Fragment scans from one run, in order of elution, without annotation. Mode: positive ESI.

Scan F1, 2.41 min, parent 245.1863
97.0981|0.48  103.0544|0.39  121.1027|0.36  126.0293|0.48  131.9876|0.38  141.0317|0.53  142.0214|0.37  144.9321|0.54  144.9656|0.38  148.9852|0.37  162.0065|0.42  172.9146|0.39  173.1293|0.40  177.9758|0.41  183.9350|0.39  184.9649|0.39  186.8998|0.38  187.0984|0.52  189.1375|0.49  191.9148|0.40  194.9125|0.41  196.9208|0.43  200.9319|0.50  202.9427|0.50  209.9292|0.38  212.9174|0.59  221.0731|0.35  221.9196|0.42  224.1613|0.41  224.9426|0.40  230.9299|0.36  231.0972|0.37  231.9246|0.50  238.9012|0.44  239.9401|1.00  242.0832|0.40

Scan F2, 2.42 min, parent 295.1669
91.0511|0.25  119.0506|0.23  120.0822|0.57  123.0493|0.27  134.9420|0.27  136.0762|0.43  153.9549|0.29  159.0638|0.22  186.0953|0.27  186.9433|0.22  193.9133|0.30  200.1738|0.23  202.9370|0.33  207.8657|0.26  212.9320|0.28  214.9785|0.32  216.8852|0.28  221.0524|0.22  224.8919|0.25  225.0232|0.22  229.9128|0.32  230.0124|0.28  231.0065|0.38  231.0640|0.25  232.9183|0.24  242.9075|0.23  243.9105|0.29  248.9560|0.24  253.0962|0.25  255.9049|0.26  260.8898|0.32  260.9152|0.46  261.9153|0.53  269.9248|0.28  270.9146|0.23  278.9015|1.00

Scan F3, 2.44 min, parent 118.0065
91.0530|1.00

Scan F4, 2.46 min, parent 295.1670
101.9522|0.30  119.0516|0.36  121.0896|0.33  123.0455|0.51  134.9443|0.33  136.0749|1.00  136.9120|0.35  148.8978|0.39  152.9549|0.35  158.9277|0.36  165.0572|0.70  166.0592|0.35  167.9418|0.32  170.9600|0.37  180.0421|0.35  185.9053|0.42  197.8855|0.40  202.9194|0.30  204.9208|0.37  214.9176|0.51  222.0714|0.43  222.9310|0.30  233.9012|0.30  235.9175|0.32  238.9104|0.38  242.9089|0.31  251.9102|0.39  258.9054|0.37  260.8951|0.58  260.9224|0.54  264.9045|0.34  269.9327|0.38  276.9092|0.56  278.9077|0.42  279.8878|0.30  288.9059|0.35

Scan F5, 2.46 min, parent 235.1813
97.9925|0.40  100.9879|0.41  107.9624|0.59  111.0760|0.41  121.9936|0.46  123.0907|0.40  132.9083|0.47  133.9060|0.40  133.9728|0.52  138.9736|0.41  150.9128|0.40  152.9293|0.50  154.9516|0.42  157.9538|0.55  158.9315|0.45  160.0517|0.45  168.9285|0.72  169.1355|0.40  170.9600|0.43  173.9262|0.46  183.9105|0.73  185.0569|0.40  187.0304|0.40  188.9460|0.45  189.9430|0.56  191.9424|0.40  194.9456|0.43  196.9122|0.50  198.9189|1.00  199.9298|0.38  200.9245|0.62  202.9541|0.50  204.9350|0.50  205.9391|0.44  213.9380|0.40  218.9388|0.82

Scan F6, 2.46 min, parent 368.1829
110.0694|0.18  123.0421|0.19  159.1126|1.00  163.9654|0.23  165.0574|0.19  172.9434|0.18  190.0720|0.22  198.1347|0.20  207.0831|0.19  212.9116|0.20  215.8840|0.21  224.8949|0.22  230.9369|0.27  236.8844|0.21  245.1273|0.21  254.8660|0.19  257.9317|0.20  264.8786|0.23  267.1671|0.23  271.8621|0.23  276.9125|0.19  280.8743|0.28  284.8641|0.18  285.0388|0.28  289.8979|0.24  298.8902|0.22  299.9118|0.19  303.9331|0.23  304.8776|0.20  306.8825|0.20  310.9085|0.24  315.9009|0.20  316.8851|0.20  320.9795|0.20  327.8799|0.26  332.8828|0.19

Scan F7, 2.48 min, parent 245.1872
98.9780|0.44  101.9477|0.50  107.0462|0.46  112.0893|0.67  116.9309|0.52  126.8909|0.60  131.9739|0.88  138.0227|0.68  140.0078|0.39  143.9944|0.48  147.9134|0.43  150.8958|0.54  152.0348|0.50  158.9734|0.42  161.9583|0.59  163.8992|0.50  165.9926|0.47  167.0069|0.52  169.9466|0.40  176.9021|0.46  176.9789|0.43  180.9084|0.61  185.9036|0.66  186.1251|0.41  186.9243|0.44  194.9124|0.46  197.0129|0.50  199.9232|0.61  199.9964|0.87  203.9184|0.66  208.9230|0.59  221.9321|0.68  222.9294|0.42  230.9339|0.59  234.9464|0.51  239.9344|1.00

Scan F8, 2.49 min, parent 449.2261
116.0706|0.50  157.1369|0.50  168.0889|0.48  171.0761|0.44  194.1351|0.41  196.9515|0.45  203.1044|0.46  219.1185|0.47  220.8956|0.45  243.8638|0.46  258.9427|0.42  263.9045|0.54  263.9337|0.54  268.1504|0.43  271.8489|0.57  276.8926|0.50  283.8540|0.50  286.1521|0.52  294.8891|0.43  305.7052|1.00  305.8305|0.62  305.8827|0.46  308.9010|0.49  310.7085|0.47  313.3628|0.54  318.8942|0.45  341.3934|0.42  343.4189|0.41  351.8905|0.63  357.8703|0.49  358.3675|0.41  364.8313|0.60  364.9264|0.50  370.8507|0.44  387.8615|0.54  435.0806|0.61

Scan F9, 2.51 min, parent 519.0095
302.9763|0.45  310.0949|0.45  359.8723|0.73  362.8535|0.50  371.2992|0.69  381.0921|0.45  381.3680|0.52  386.9891|0.51  391.3274|0.63  393.8630|0.48  398.2037|0.55  403.4713|0.61  410.8725|0.57  417.2345|0.51  424.4404|0.50  424.7931|0.67  425.8415|0.66  427.1426|0.69  429.9112|0.53  435.8116|0.63  435.8573|0.73  443.8587|0.52  446.7943|0.57  449.8368|0.54  451.4946|1.00  451.9963|0.56  457.7946|0.46  461.3657|0.44  475.9493|0.45  480.4973|0.56  480.8202|0.57  498.4875|0.50  498.9902|0.50  507.4970|0.50  507.9974|0.53  517.2979|0.45

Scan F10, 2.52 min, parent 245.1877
94.0648|0.39  95.0499|0.33  96.9961|0.30  97.9905|0.31  110.0715|0.32  122.9494|0.32  132.1037|0.42  133.9497|0.36  133.9774|0.37  134.9398|0.75  135.9426|0.30  136.9352|0.33  141.0199|0.36  143.9466|0.35  144.9345|0.40  150.9814|0.39  151.0034|0.30  153.9474|0.41  160.9266|0.33  165.9259|0.33  184.0106|0.40  185.0515|0.33  186.9569|0.57  192.9528|0.36  193.9105|0.42  194.9401|0.38  212.9203|1.00  214.9376|0.30  219.9412|0.33  221.9291|0.36  223.1553|0.42  226.0993|0.38  226.9260|0.30  228.9030|0.45  230.9321|0.91  239.9359|0.36

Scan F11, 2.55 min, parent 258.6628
58.9188|0.25  117.9954|0.28  120.0821|0.50  124.9750|0.28  125.0771|0.39  127.0524|0.29  131.1201|0.31  133.9772|0.57  134.9433|0.26  143.9896|0.29  165.0477|0.37  166.0618|0.27  170.0634|0.24  170.9418|0.30  182.0210|0.31  185.1056|0.25  196.1312|0.27  196.9627|0.29  198.1253|0.31  198.9171|0.30  200.9274|0.45  202.9512|0.28  209.0985|0.25  212.9204|0.50  217.9328|0.56  218.9408|0.68  221.9528|0.31  230.9339|0.26  234.9098|0.24  234.9443|0.74  236.9494|1.00  239.1525|0.31  249.1162|0.27  252.9593|0.26  254.9586|0.44  256.2691|0.24

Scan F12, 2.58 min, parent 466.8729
110.0736|0.43  140.0691|0.33  148.0853|0.34  159.0713|0.39  201.0476|0.39  214.1098|0.33  222.1604|0.32  230.0818|0.34  240.9234|0.33  278.0795|0.31  297.1673|0.38  310.1054|0.42  313.8809|0.39  314.8865|0.37  316.8554|0.66  327.1020|0.34  332.8688|0.55  334.8604|0.33  348.8358|0.41  352.8754|0.71  353.8270|0.36  361.0172|0.40  367.9971|0.47  368.8927|0.34  370.8842|1.00  371.8891|0.31  372.2163|0.32  386.1635|0.32  387.8666|0.31  388.8510|0.36  388.8888|0.39  395.8271|0.34  398.0171|0.39  410.8967|0.51  436.9840|0.38  439.2543|0.31

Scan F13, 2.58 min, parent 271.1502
95.0848|0.47  97.9921|0.51  102.0547|0.48  109.1006|0.55  110.0715|0.47  118.0084|0.62  129.1133|0.62  130.0853|0.47  131.0746|0.59  132.9863|0.54  136.9977|0.56  157.0995|0.55  157.1344|0.49  164.9250|0.53  176.8810|0.51  178.1431|0.62  191.9407|0.52  196.0782|0.56  198.9507|0.55  199.9373|0.57  200.9460|0.62  201.0730|0.53  204.0499|0.55  204.0755|0.57  205.9420|0.50  208.9173|0.54  214.9184|0.48  218.1482|0.60  230.1512|0.53  231.1003|0.49  235.9297|1.00  249.9525|0.59  251.9039|0.61  257.0885|0.52  259.9107|0.47  268.1830|0.53

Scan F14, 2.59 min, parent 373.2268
102.0547|0.53  120.0690|0.52  129.1018|0.79  143.1192|0.66  149.0775|0.47  159.0914|0.52  162.0951|0.55  180.1062|0.50  187.1104|0.52  213.0888|0.52  240.1270|0.55  245.0601|0.79  254.8787|0.48  258.1555|0.98  258.9010|0.62  260.9160|0.55  269.1241|0.52  278.0363|0.49  285.9266|0.68  293.9293|0.58  299.9072|0.57  303.6695|0.60  304.1518|0.50  313.1408|0.51  318.8970|0.53  321.8715|0.59  324.1225|0.48  329.8749|0.54  334.8611|0.53  336.8795|1.00  337.1265|0.52  342.9322|0.50  348.1930|0.48  354.8911|0.92  356.8819|0.66  368.7114|0.50

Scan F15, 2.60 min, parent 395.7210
129.1090|1.00  147.1109|0.74  154.0462|0.46  159.1121|1.00  173.0926|0.45  212.1428|0.43  213.1498|0.46  237.1326|0.41  250.0406|0.45  260.9073|0.79  274.1211|0.44  285.1800|0.41  287.0922|0.42  288.1756|0.43  290.9017|0.41  295.2081|0.71  298.6891|0.41  308.8563|0.42  310.0143|0.45  318.9645|0.44  321.0151|0.43  323.1385|0.50  329.8867|0.43  330.9104|0.46  332.0990|0.57  335.3748|0.57  344.2022|0.41  344.8883|0.50  349.3266|0.50  351.8681|0.48  363.1037|0.56  364.8718|0.47  365.2077|0.48  366.8717|0.43  372.1933|0.43  383.3722|0.46

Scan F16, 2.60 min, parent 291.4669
110.0673|0.70  111.0907|0.86  113.0501|0.73  129.1005|0.73  133.1057|0.74  136.0735|0.81  138.0671|0.74  143.1192|0.83  146.0580|0.74  152.9515|0.83  155.0656|0.96  162.9400|0.99  165.0605|0.89  188.0764|0.70  188.9788|0.77  196.0532|0.74  197.1021|0.69  207.0230|0.77  214.1389|0.70  220.0799|0.75  221.9261|0.88  225.8928|0.73  229.9046|0.96  234.0991|0.74  239.9395|0.76  242.9262|0.98  243.8794|0.71  247.1255|0.73  254.0977|0.70  269.9196|0.70  270.9230|0.91  275.1171|0.83  276.1050|0.70  276.9026|1.00  278.9297|0.76  285.0869|0.80

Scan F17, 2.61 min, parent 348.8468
110.0715|0.82  111.0949|0.68  129.1019|1.00  130.0899|0.97  136.0749|0.61  136.9911|0.60  138.0694|0.81  147.0482|0.58  161.1261|0.56  175.0698|0.58  183.1154|0.65  198.0899|0.69  206.0620|0.60  208.1138|0.68  210.0883|0.72  211.9921|0.59  226.1531|0.81  234.9403|0.56  240.0808|0.77  241.9438|0.58  242.9293|0.63  244.1592|0.66  260.9142|0.68  264.0145|0.66  266.9557|0.58  267.0359|0.67  274.9686|0.83  276.9523|0.59  284.8944|0.57  294.0876|0.69  299.9044|0.59  301.9241|0.58  313.2113|0.58  320.8892|0.65  332.8247|0.67  335.9181|0.61

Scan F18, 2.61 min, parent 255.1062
99.9904|0.30  115.0501|0.35  128.9189|0.29  140.0770|0.28  143.0526|0.33  155.9168|0.39  157.9263|0.34  158.9248|0.37  176.9365|0.44  183.9109|0.57  184.9216|0.32  188.9350|0.30  191.0995|0.29  191.9451|0.37  193.9355|0.31  195.9099|0.29  198.9333|0.41  200.9284|0.37  201.9218|0.48  203.0391|0.32  207.1433|0.29  208.1528|0.29  211.9399|0.38  213.9223|0.48  214.9230|0.47  215.0660|0.29  216.9390|0.37  218.9356|0.54  230.9067|0.33  231.9336|0.31  232.9258|0.37  234.9440|1.00  236.9444|0.91  237.9563|0.31  239.9385|0.32  241.0469|0.38

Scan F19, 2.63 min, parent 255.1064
103.0604|0.43  115.0907|0.37  115.9999|0.31  129.0993|0.36  147.1182|0.32  158.9281|0.38  167.0121|0.34  175.9320|0.32  179.0136|0.32  183.9093|0.55  185.9010|0.33  194.9067|0.38  195.0790|0.35  195.9115|0.37  198.9301|0.35  200.0808|0.35  200.9275|0.46  209.9339|0.37  212.9188|0.35  214.9143|0.45  216.9406|0.44  216.9444|0.49  218.9347|0.44  219.9294|0.32  227.0429|0.32  230.9208|0.32  230.9419|0.36  231.0065|0.33  231.9324|0.33  234.0930|0.39  234.9391|0.76  236.9497|1.00  237.0008|0.36  237.9454|0.46  238.9411|0.53  252.9488|0.44

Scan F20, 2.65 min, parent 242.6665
96.0829|0.35  108.0823|0.45  112.0859|0.98  113.0691|0.59  115.0842|0.35  129.1039|0.41  130.0853|0.37  133.9709|0.36  136.0737|0.35  138.0650|0.38  141.1038|0.39  143.0645|0.45  144.0014|0.35  152.9477|0.36  159.9737|0.36  172.9120|0.41  179.0021|0.39  181.0503|0.38  183.9728|0.37  192.9307|0.38  194.1157|0.54  195.0624|0.35  196.9431|0.39  197.0185|0.56  197.0912|0.41  209.1474|0.43  211.1487|0.76  212.0674|0.37  212.9232|0.36  215.1452|1.00  215.9600|0.39  216.1422|0.63  224.9456|0.36  230.9353|0.44  236.0367|0.38  239.9297|0.42

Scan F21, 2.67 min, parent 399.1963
103.0604|0.55  119.0875|0.49  155.0830|0.56  159.0838|0.55  211.0716|0.48  215.1449|0.54  225.0975|0.53  230.0788|0.64  234.0717|0.60  250.1161|0.63  257.1045|0.52  260.0551|0.56  267.1085|0.50  269.1224|1.00  269.1518|0.49  272.0984|0.65  274.1112|0.53  275.0445|0.57  289.1089|0.50  293.1838|0.52  294.8492|0.50  296.9032|0.53  309.9162|0.52  312.3841|0.51  321.3112|0.59  327.9016|0.64  328.9980|0.59  331.2135|0.65  334.8829|0.51  340.6657|0.60  340.8494|0.53  350.7266|0.50  358.7255|0.50  363.1451|0.56  364.1350|0.68  392.2137|0.53

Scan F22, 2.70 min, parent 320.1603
109.0819|0.33  126.0954|0.32  129.1009|1.00  130.1057|0.35  150.0650|0.62  166.0636|0.35  167.0914|0.65  168.0553|0.33  173.1312|0.70  178.0603|0.96  183.1316|0.32  185.1794|0.36  213.0915|0.38  214.9176|0.33  227.1059|0.31  231.9330|0.37  232.9343|0.30  234.9006|0.34  243.9073|0.33  245.8726|0.36  246.7471|0.34  258.9235|0.35  259.9139|0.32  262.1584|0.30  270.1060|0.44  271.8785|0.30  272.1049|0.36  276.1613|0.49  278.0894|0.32  281.0854|0.42  282.0596|0.32  287.1427|0.32  290.8983|0.31  292.9079|0.31  298.1232|0.49  300.9083|0.31

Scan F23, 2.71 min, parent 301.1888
129.1035|1.00  130.1056|0.35  140.0826|0.18  163.0442|0.15  168.1069|0.16  186.9175|0.15  191.0913|0.26  196.0810|0.17  197.1247|0.17  200.0189|0.17  200.1541|0.27  201.1555|0.17  203.0023|0.16  213.0863|0.31  214.1913|0.23  214.9199|0.18  216.0390|0.15  226.1605|0.20  227.1161|0.22  228.2049|0.15  230.1105|0.15  235.1264|0.15  238.1266|0.18  240.1353|0.37  241.1270|0.24  243.1729|0.26  246.9691|0.16  252.9094|0.15  252.9537|0.18  255.1090|0.18  256.0907|0.22  260.1948|0.24  272.1379|0.76  273.1377|0.35  281.1011|0.15  289.1609|0.31

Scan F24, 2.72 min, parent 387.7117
119.0831|0.58  120.0712|0.55  129.0655|1.00  129.1029|0.97  130.0506|0.97  150.0657|0.57  159.0775|0.92  168.0786|0.96  172.0807|0.66  173.0915|1.00  212.1051|0.57  215.1084|0.57  215.1438|0.76  216.1385|0.55  243.1433|0.67  244.1600|0.98  257.1970|0.58  258.1202|0.58  259.1156|0.57  260.9145|0.69  263.0807|0.85  264.1374|0.68  272.0291|0.66  282.0596|0.58  287.9324|0.57  294.8780|0.58  294.9175|0.55  308.7925|0.62  311.1788|0.60  320.8904|0.55  321.1868|0.73  324.6554|0.64  334.8247|0.59  352.1257|0.62  359.2722|0.64  370.1535|0.56

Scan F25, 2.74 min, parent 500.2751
129.1031|0.70  130.1051|0.13  140.0738|0.10  147.1278|0.10  159.1115|0.14  162.0090|0.11  196.1184|0.17  197.1275|0.30  222.1265|0.47  223.1325|0.10  227.1259|0.12  228.1375|0.13  229.1149|0.15  240.1353|1.00  241.1365|0.16  242.1482|0.10  243.1362|0.43  244.1347|0.13  268.1375|0.14  276.1670|0.17  286.1409|0.24  306.1612|0.11  324.1630|0.10  342.1476|0.12  347.2207|0.10  351.1704|0.11  353.2198|0.14  354.7260|0.12  365.1578|0.10  369.1785|0.35  369.2657|0.11  370.1779|0.16  398.0409|0.10  426.1519|0.11  491.1479|0.11  500.2781|0.15

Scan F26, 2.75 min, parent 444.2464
112.0828|0.41  116.0713|0.72  117.0719|0.38  129.0672|0.40  129.1039|0.68  143.0835|0.39  157.0995|0.39  168.0786|0.41  175.1225|0.38  187.1153|0.54  188.0988|0.41  204.1096|0.45  215.1346|0.67  218.0474|0.40  229.1581|1.00  243.1340|0.38  247.1255|0.41  259.7439|0.39  263.9240|0.38  266.1531|0.38  276.1546|0.45  281.0711|0.39  303.1807|0.38  304.1379|0.45  322.1751|0.40  324.1643|0.76  328.1323|0.41  329.9951|0.42  343.8210|0.52  346.6647|0.42  351.1628|0.47  365.7290|0.41  368.8702|0.38  382.6517|0.45  387.8548|0.39  425.8438|0.38

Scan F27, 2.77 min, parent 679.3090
168.0646|0.28  186.1686|0.33  213.0917|0.34  215.0835|0.26  220.1095|0.30  231.1033|0.40  258.1650|0.27  259.1156|0.32  297.1604|0.26  320.1787|0.25  331.1422|0.29  332.1725|0.27  348.1688|0.29  384.1988|0.25  389.2475|0.26  413.1671|0.31  420.2074|0.26  432.8418|0.26  443.2383|0.25  497.8128|0.30  510.7958|0.32  513.2276|0.30  522.7850|0.36  523.5406|0.39  542.6926|0.26  561.2513|0.49  562.3019|0.24  569.2986|0.36  583.1095|0.24  589.9006|0.29  609.7526|0.26  618.3782|0.26  624.3064|0.27  669.7700|0.35  676.2495|0.25  679.3024|1.00

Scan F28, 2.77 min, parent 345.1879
102.0532|0.47  110.0708|1.00  112.0886|0.86  120.0787|0.81  129.1021|0.96  136.0768|0.68  140.0361|0.73  171.0760|0.47  185.1644|0.72  186.1249|0.70  206.0762|0.43  223.0690|0.45  228.1789|0.44  240.1352|0.47  242.2070|0.44  249.1445|0.55  256.1758|0.53  258.1557|0.77  263.8851|0.57  271.1865|0.47  279.9112|0.43  283.1168|0.53  286.1487|0.46  286.2026|0.46  287.1360|0.64  288.1858|0.45  294.8936|0.45  296.1081|0.50  299.2300|0.45  304.9215|0.47  305.9085|0.52  316.1648|0.45  321.6905|0.47  324.6733|0.51  327.2149|0.99  336.1552|0.45

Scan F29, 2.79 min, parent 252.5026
88.0398|0.31  108.0616|0.33  110.0727|0.91  114.0567|0.46  116.0730|0.36  117.9976|0.45  129.1043|0.63  130.0961|0.33  156.0809|0.37  158.0835|0.31  159.0846|0.38  165.0528|0.32  171.1396|0.36  172.9655|0.39  175.1193|0.56  184.0687|0.35  187.1257|0.33  192.0692|0.32  194.1295|0.46  195.1183|0.32  198.9274|0.40  199.9232|0.32  200.9536|0.61  204.0471|0.35  204.9094|0.33  205.9334|0.44  207.1232|0.46  214.1378|0.35  216.9331|0.38  223.1701|0.35  224.0421|0.33  230.9248|0.36  232.9373|0.31  238.1113|0.34  241.1319|1.00  242.1996|0.57

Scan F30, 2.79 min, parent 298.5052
107.0526|0.30  110.0726|1.00  118.0711|0.34  119.0527|0.30  120.0795|0.78  129.1030|0.74  133.0869|0.44  136.0789|0.69  141.1040|0.45  156.1505|0.35  162.0723|0.29  164.0878|0.34  170.0945|0.30  186.0654|0.30  205.1032|0.30  216.9233|0.46  229.0987|0.46  232.9301|0.41  238.9135|0.30  241.1427|0.40  242.9169|0.35  244.1690|0.38  245.1117|0.31  245.1834|0.30  252.9252|0.37  254.1199|0.34  257.2609|0.29  258.1395|0.29  259.0964|0.33  259.1239|0.41  260.8967|0.38  265.1151|0.30  267.9125|0.30  278.9081|0.54  282.9059|0.30  296.9156|0.61

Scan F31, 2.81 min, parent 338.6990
110.0707|0.64  111.0718|0.46  120.0829|0.36  127.0920|0.33  129.1033|1.00  130.0887|0.33  135.0091|0.41  141.1003|0.38  148.0635|0.35  155.1152|0.34  157.0770|0.36  183.1504|0.54  195.0429|0.33  215.1368|0.34  229.1560|0.54  260.1418|0.36  269.1355|0.36  269.9164|0.41  274.1211|0.68  280.1730|0.49  286.1420|0.36  286.8696|0.35  291.1484|0.39  291.9089|0.34  292.1681|0.34  292.6797|0.39  293.0952|0.37  293.1566|0.33  306.1543|0.36  316.2300|0.37  321.3789|0.34  322.1049|0.34  325.2150|0.35  327.1655|0.36  333.1770|0.35  333.2642|0.33

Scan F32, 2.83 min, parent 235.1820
113.1072|0.36  115.9999|0.37  120.0814|0.43  132.9049|0.36  134.0949|0.34  134.9393|0.51  137.0307|0.51  138.1045|0.41  143.9968|0.34  150.1048|0.47  150.9154|0.40  151.0205|0.34  157.1095|0.40  168.0373|0.43  168.9276|0.45  170.9652|0.41  182.9431|0.40  186.9403|0.34  189.0526|0.44  190.9648|0.43  191.9437|0.41  196.9431|0.37  199.9204|0.34  200.9315|0.53  201.9318|1.00  207.9346|0.38  212.1225|0.39  214.9434|0.45  216.9327|0.43  218.9402|0.71  221.9232|0.36  223.1523|0.34  224.0838|0.35  225.0292|0.44  230.9339|0.41  233.1075|0.39

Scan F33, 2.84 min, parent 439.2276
110.0719|0.66  136.0749|0.23  139.0956|0.25  141.1028|1.00  142.0990|0.26  143.1166|0.85  144.1186|0.38  155.0830|0.44  156.1072|0.25  169.1003|0.35  171.1100|0.38  215.1431|0.27  219.1391|0.23  298.1974|0.25  306.1180|0.23  327.1992|0.23  331.1711|0.36  334.2168|0.31  337.1923|0.26  342.9174|0.23  345.1508|0.25  346.1720|0.23  354.1707|0.78  354.6733|0.24  356.1593|0.24  358.0736|0.27  369.0286|0.28  376.3708|0.24  384.0349|0.24  384.1832|0.25  388.1685|0.37  400.2318|0.30  404.7324|0.23  406.7278|0.28  410.6627|0.24  426.2295|0.44

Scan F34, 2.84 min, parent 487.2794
110.0694|0.40  113.0734|0.25  143.1216|0.25  157.1294|0.25  173.1327|0.26  213.0839|0.26  229.1590|1.00  239.1032|0.27  241.0778|0.24  245.1865|0.31  254.1326|0.26  306.1334|0.27  308.3765|0.27  315.2327|0.24  319.0427|0.27  328.1611|0.32  345.1729|0.25  351.1143|0.25  369.6520|0.24  370.3909|0.24  370.8907|0.25  377.1280|0.25  379.8072|0.28  393.1613|0.25  395.2144|0.41  395.7207|0.29  396.6524|0.26  400.9487|0.26  408.3510|0.24  410.1265|0.26  413.4948|0.25  428.8596|0.27  441.2754|0.30  442.1245|0.25  448.8791|0.24  479.6993|0.26

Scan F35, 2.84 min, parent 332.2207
102.0555|0.61  108.0451|0.34  115.0902|0.94  117.9997|0.36  129.0666|0.49  129.1007|0.65  130.0830|0.48  130.1103|0.35  136.0734|1.00  152.0716|0.34  159.0964|0.34  160.9291|0.35  169.0346|0.36  173.0559|0.35  183.1316|0.33  186.1197|0.45  187.1433|0.57  188.0715|0.43  189.1046|0.38  190.1433|0.35  203.9107|0.41  204.9806|0.35  212.1022|0.37  212.9261|0.34  218.1297|0.42  228.0606|0.34  243.0565|0.38  251.9102|0.37  254.0813|0.39  255.1559|0.39  269.1387|0.35  271.2291|0.38  280.0910|0.37  284.8977|0.38  289.0916|0.35  290.8983|0.59

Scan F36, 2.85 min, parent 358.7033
102.0566|0.31  115.0851|0.15  118.0879|0.43  129.1049|0.35  157.1067|0.22  173.0935|0.30  183.1154|0.15  185.0925|0.34  188.0704|0.17  201.0874|0.25  201.1243|0.20  215.1404|0.53  228.1328|0.15  231.1731|0.17  237.1295|0.16  251.1143|0.25  252.9252|0.14  254.1579|0.22  258.1618|0.25  259.1477|0.17  268.1382|0.20  269.1246|0.21  270.0879|0.16  273.8872|0.24  278.8945|0.14  286.1668|1.00  300.9117|0.14  320.8961|0.20  321.1445|0.16  329.1956|0.20  357.0839|0.15  357.1923|0.68

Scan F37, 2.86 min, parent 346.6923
99.0929|0.31  101.0673|0.41  103.0557|0.29  113.0708|0.28  120.0843|0.32  129.1055|0.50  130.0966|0.30  136.0764|0.88  137.0873|0.31  147.1149|0.49  150.1121|0.30  166.0858|1.00  177.0318|0.30  182.0478|0.29  187.1081|0.97  226.0843|0.29  233.0710|0.29  242.1265|0.28  244.1230|0.31  244.7784|0.35  247.1013|0.29  253.1725|0.32  268.1373|0.31  283.9043|0.29  284.1914|0.32  289.1088|0.30  299.9148|0.32  302.1939|0.28  305.0062|0.29  316.1769|0.30  318.9345|0.36  320.1696|0.47  321.1899|0.30  321.9001|0.30  322.0036|0.29  324.1643|0.29

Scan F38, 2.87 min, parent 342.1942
93.0503|0.40  110.0721|1.00  116.0739|0.75  120.0828|0.56  129.1028|0.92  133.0315|0.45  136.0749|0.56  143.1225|0.45  167.0892|0.75  183.1154|0.70  203.1043|0.47  204.1494|0.44  211.0832|0.45  213.0879|0.59  226.1192|0.51  229.0626|0.42  230.1141|0.44  243.1113|0.40  244.1261|0.47  248.1779|0.40  252.9917|0.43  254.1156|0.54  255.0948|0.44  255.7755|0.39  258.0915|0.44  258.9362|0.43  264.7588|0.45  271.1668|0.57  278.9049|0.41  281.9025|0.44  282.9137|0.41  284.1726|0.39  295.1055|0.41  307.1475|0.47  325.2401|0.43  337.2161|0.40

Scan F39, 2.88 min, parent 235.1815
96.9952|0.41  109.0632|0.41  114.0575|0.41  115.0928|0.41  119.0158|0.40  121.9694|0.49  134.0718|0.49  134.9406|1.00  137.0610|0.48  142.0641|0.41  143.0026|0.41  144.0780|0.54  153.0302|0.45  158.9353|0.49  161.9558|0.63  165.9037|0.59  167.9135|0.44  168.9300|0.79  169.0309|0.42  171.0467|0.43  177.9811|0.55  178.9303|0.55  182.9350|0.41  185.9167|0.55  188.9377|0.47  191.9423|0.41  197.1051|0.59  198.9227|0.83  199.0911|0.48  200.9093|0.45  200.9404|0.45  208.0752|0.52  217.9299|0.48  218.9311|0.63  221.9409|0.74  228.0667|0.45

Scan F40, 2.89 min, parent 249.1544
96.9530|0.25  99.0632|0.18  110.0623|0.23  111.1222|0.18  112.0914|0.19  113.0755|0.22  113.1083|0.22  114.0957|0.22  115.9570|0.19  120.0799|0.29  129.1040|1.00  130.0898|0.18  130.1064|0.30  146.9758|0.20  146.9999|0.18  151.0205|0.20  166.0892|0.27  170.9314|0.18  173.9328|0.20  181.0985|0.18  184.0700|0.21  188.9158|0.24  191.9432|0.21  200.9545|0.49  201.9391|0.20  202.9257|0.20  203.9419|0.22  208.1068|0.18  211.0889|0.19  215.0018|0.19  220.1567|0.21  221.0908|0.18  223.1196|0.31  232.9373|0.18  238.9719|0.19  240.1395|0.29

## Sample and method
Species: Homo sapiens
MS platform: maXis
Preparation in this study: Mucus samples analysed by UPLC-MS/MS on a maXis QTOF instrument.
Run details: material: sinus mucus
Study: CF sinusitis samples
Repository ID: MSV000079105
